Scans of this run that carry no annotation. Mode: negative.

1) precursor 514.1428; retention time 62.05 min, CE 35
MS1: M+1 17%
<162.955, 36>
<164.118, 25>
<207.986, 11>
<220.184, 3>
<295.241, 6>
<307.840, 5>
<349.195, 32>
<350.124, 100>
<353.992, 4>
<367.172, 3>
<377.416, 5>
<425.651, 5>
<435.170, 7>
<438.356, 7>
<442.022, 4>
<468.204, 5>
<470.294, 90>
<476.544, 10>
<486.170, 7>
<492.201, 4>
<495.576, 14>
<496.294, 9>

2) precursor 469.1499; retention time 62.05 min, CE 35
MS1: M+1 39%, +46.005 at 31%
<143.018, 16>
<145.013, 40>
<161.049, 3>
<162.975, 29>
<187.089, 15>
<305.160, 4>
<325.317, 14>
<349.178, 100>
<367.311, 7>
<383.199, 12>
<407.419, 4>
<409.295, 18>
<423.057, 13>
<424.747, 6>
<425.380, 6>
<427.342, 15>
<437.329, 4>
<451.121, 8>
<452.011, 4>

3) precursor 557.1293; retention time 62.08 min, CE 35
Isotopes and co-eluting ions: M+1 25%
<349.141, 3>
<513.259, 100>

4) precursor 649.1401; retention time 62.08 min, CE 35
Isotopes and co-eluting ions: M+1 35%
<524.440, 4>
<572.320, 10>
<604.655, 18>
<605.406, 100>
<616.336, 27>
<617.340, 9>
<631.208, 7>

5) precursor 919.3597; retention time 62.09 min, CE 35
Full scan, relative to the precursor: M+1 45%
<299.168, 9>
<301.143, 7>
<309.175, 7>
<355.041, 7>
<487.408, 8>
<545.529, 13>
<563.351, 87>
<622.980, 16>
<685.022, 9>
<705.572, 6>
<715.239, 10>
<743.468, 9>
<754.065, 17>
<797.413, 14>
<831.159, 28>
<857.461, 13>
<872.671, 13>
<874.619, 18>
<875.511, 100>
<876.114, 6>
<882.920, 25>
<897.411, 8>

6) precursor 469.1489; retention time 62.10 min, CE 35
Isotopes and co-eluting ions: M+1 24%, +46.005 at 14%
<143.117, 7>
<144.995, 44>
<162.880, 39>
<187.005, 34>
<289.049, 6>
<325.158, 13>
<349.119, 100>
<373.332, 4>
<383.338, 6>
<409.304, 11>
<423.297, 27>
<424.111, 5>
<425.270, 19>
<427.172, 6>
<450.372, 3>
<451.351, 6>

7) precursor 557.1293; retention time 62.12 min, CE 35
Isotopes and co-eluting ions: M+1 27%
<513.240, 100>

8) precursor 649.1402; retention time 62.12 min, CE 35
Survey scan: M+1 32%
<524.155, 4>
<572.391, 10>
<573.416, 7>
<587.559, 8>
<603.826, 7>
<604.921, 34>
<605.552, 100>
<616.287, 35>
<617.379, 13>
<630.683, 6>
<631.309, 7>

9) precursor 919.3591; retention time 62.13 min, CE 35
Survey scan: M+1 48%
<284.145, 4>
<490.167, 5>
<563.363, 31>
<588.213, 5>
<625.653, 4>
<767.011, 4>
<785.545, 8>
<798.200, 3>
<837.116, 9>
<849.810, 5>
<871.745, 4>
<875.366, 100>
<883.233, 8>
<889.738, 5>

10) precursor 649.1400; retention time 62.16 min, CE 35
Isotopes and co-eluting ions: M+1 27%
<524.225, 5>
<572.352, 8>
<604.254, 8>
<605.417, 100>
<615.707, 5>
<616.378, 15>
<617.344, 5>
<630.686, 6>
<631.348, 6>

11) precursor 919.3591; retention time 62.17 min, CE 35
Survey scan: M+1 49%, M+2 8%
<268.743, 8>
<270.058, 12>
<299.280, 4>
<455.357, 4>
<521.244, 8>
<545.388, 9>
<563.170, 80>
<564.482, 7>
<587.230, 7>
<588.365, 14>
<630.717, 3>
<648.542, 4>
<713.313, 4>
<738.689, 8>
<745.208, 13>
<773.376, 4>
<781.392, 7>
<838.866, 11>
<875.340, 100>
<887.635, 8>
<900.132, 9>
<901.519, 20>

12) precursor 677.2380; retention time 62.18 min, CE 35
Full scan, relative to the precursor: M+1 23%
<521.262, 5>
<525.326, 5>
<552.680, 4>
<553.314, 100>
<617.230, 3>
<633.360, 8>
<645.276, 40>
<659.300, 20>

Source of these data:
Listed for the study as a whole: Petroselinum crispum, blank sample
MS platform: LTQ-FT (Thermo Fisher Scientific)
This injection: organism: Petroselinum crispum; cultivar: Paramount; tissue: shoot
Project: LC-MS analysis of parsley
Accession: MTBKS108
